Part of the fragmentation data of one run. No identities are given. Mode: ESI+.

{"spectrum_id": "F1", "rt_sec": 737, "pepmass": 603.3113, "masses": [142.9354,151.0327,164.9830,178.9993,179.0303,195.0046,197.0268,211.9912,213.0017,214.0088,239.0923,329.2298,483.3565,491.2663,495.3199,499.3521,523.3653,603.3160], "heights": [85,80,86,136,76,99,76,76,83,85,123,79,196,91,77,80,103,999]}

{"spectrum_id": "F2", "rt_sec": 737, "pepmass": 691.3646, "masses": [171.0782,226.9530,227.1316,239.0983,313.2611,372.2014,380.3082,403.1418,505.3596,570.8568,571.4050,571.4384,572.4181,573.4146,603.2990,648.4382,654.9264,691.3679], "heights": [56,97,55,68,56,65,56,55,100,55,314,148,83,82,76,59,56,999]}

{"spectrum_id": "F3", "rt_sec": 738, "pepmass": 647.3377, "masses": [121.0148,137.0064,142.9377,193.0414,229.1908,239.0819,247.2911,265.1008,283.1159,309.1214,347.2520,373.2946,391.2810,514.1390,527.3895,528.4001,567.3887,647.3390], "heights": [104,60,41,62,45,73,42,70,45,60,42,43,61,44,307,109,142,999]}

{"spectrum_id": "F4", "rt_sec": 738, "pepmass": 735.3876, "masses": [197.9721,213.1070,224.2491,231.0597,250.1727,301.6989,329.2414,330.2604,369.2006,396.2221,397.2366,403.2814,410.3063,463.1901,615.4394,620.8870,733.3353,735.3892], "heights": [48,48,50,52,53,52,81,49,74,44,50,60,50,45,154,48,54,999]}

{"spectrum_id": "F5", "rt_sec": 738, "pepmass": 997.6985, "masses": [239.9567,252.8999,273.1282,329.2484,360.3400,375.2870,378.2269,456.8254,468.1852,507.3516,519.2785,526.8027,643.4785,691.4213,852.4385,858.6677,899.7931,997.6957], "heights": [65,55,88,60,62,58,65,58,55,75,55,73,79,58,68,68,75,999]}

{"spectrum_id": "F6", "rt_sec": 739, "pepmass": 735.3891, "masses": [107.9910,108.0903,158.9616,226.9454,239.0849,256.1099,309.2122,326.8907,329.2364,397.2303,444.1189,465.2133,615.4412,616.4538,616.4956,664.9161,703.4682,735.3899], "heights": [51,64,91,45,45,60,60,47,105,72,45,68,183,88,53,46,46,999]}

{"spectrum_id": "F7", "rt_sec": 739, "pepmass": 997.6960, "masses": [226.9481,279.1540,286.3595,322.0329,420.8919,447.9145,449.9556,469.9221,511.3723,519.2402,519.2736,520.2615,645.3444,729.3036,751.1309,840.4808,993.7061,997.6979], "heights": [95,73,75,83,105,71,73,79,75,81,93,118,85,85,77,73,81,999]}

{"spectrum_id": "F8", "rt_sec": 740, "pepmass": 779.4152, "masses": [181.0437,221.1334,243.9472,301.2012,353.2608,362.9249,374.8821,430.9016,435.2838,484.7761,519.2964,659.4703,693.9904,747.4698,760.5479,777.5582,777.8528,779.4218], "heights": [106,144,129,113,108,103,103,113,108,108,111,206,214,108,106,185,108,999]}

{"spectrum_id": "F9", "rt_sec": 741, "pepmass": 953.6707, "masses": [130.0931,200.9545,216.9272,226.9463,379.9319,413.4206,460.2862,477.2900,481.8665,494.1376,520.2496,627.3808,629.2507,717.6443,823.8597,947.1164,951.6606,953.6733], "heights": [40,44,54,40,42,47,44,53,47,46,45,54,48,57,48,56,56,999]}

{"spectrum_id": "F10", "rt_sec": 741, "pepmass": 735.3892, "masses": [111.0759,158.9586,159.9665,195.0676,226.9467,255.9381,261.0676,265.1029,331.1580,396.1310,427.0146,465.2069,466.2149,488.3222,615.4439,723.6659,733.2869,735.3884], "heights": [102,93,102,109,182,98,98,91,105,96,109,200,91,105,167,93,93,999]}

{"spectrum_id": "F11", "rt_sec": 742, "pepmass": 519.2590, "masses": [119.0790,184.8880,193.2205,251.1404,257.0152,269.1494,282.0478,285.2524,325.9592,347.2339,373.6806,417.8187,471.3123,475.2829,488.8159,492.1483,503.2177,519.2602], "heights": [23,30,26,30,31,41,21,31,26,22,26,23,22,26,25,30,24,999]}

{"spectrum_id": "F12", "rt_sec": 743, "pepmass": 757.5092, "masses": [140.0658,158.9635,175.0420,226.9514,297.9664,301.2357,329.2492,352.8979,353.0550,362.9248,399.0993,429.2958,441.2921,571.4172,633.1966,754.5210,755.7032,757.5179], "heights": [70,62,75,189,68,97,65,77,63,70,60,75,82,62,75,70,68,999]}

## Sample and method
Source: Psychotria acuminata
Mass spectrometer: impact
Study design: Leaf extracts of several Rubiaceae species (Psychotria, Palicourea, Coussarea) were profiled by LC-MS for metabolite comparison across species. Samples were run at different dilutions with several biological replicates per species.
Preparation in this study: Plant extracts analysed at 10x, 20x or 100x dilution by LC-MS/MS on a Bruker impact QTOF.
Sample: dose: 100x dilution; material: plant extract
Dataset: Psychotria Plant Extracts
Keywords: Psychotria, Plant
MassIVE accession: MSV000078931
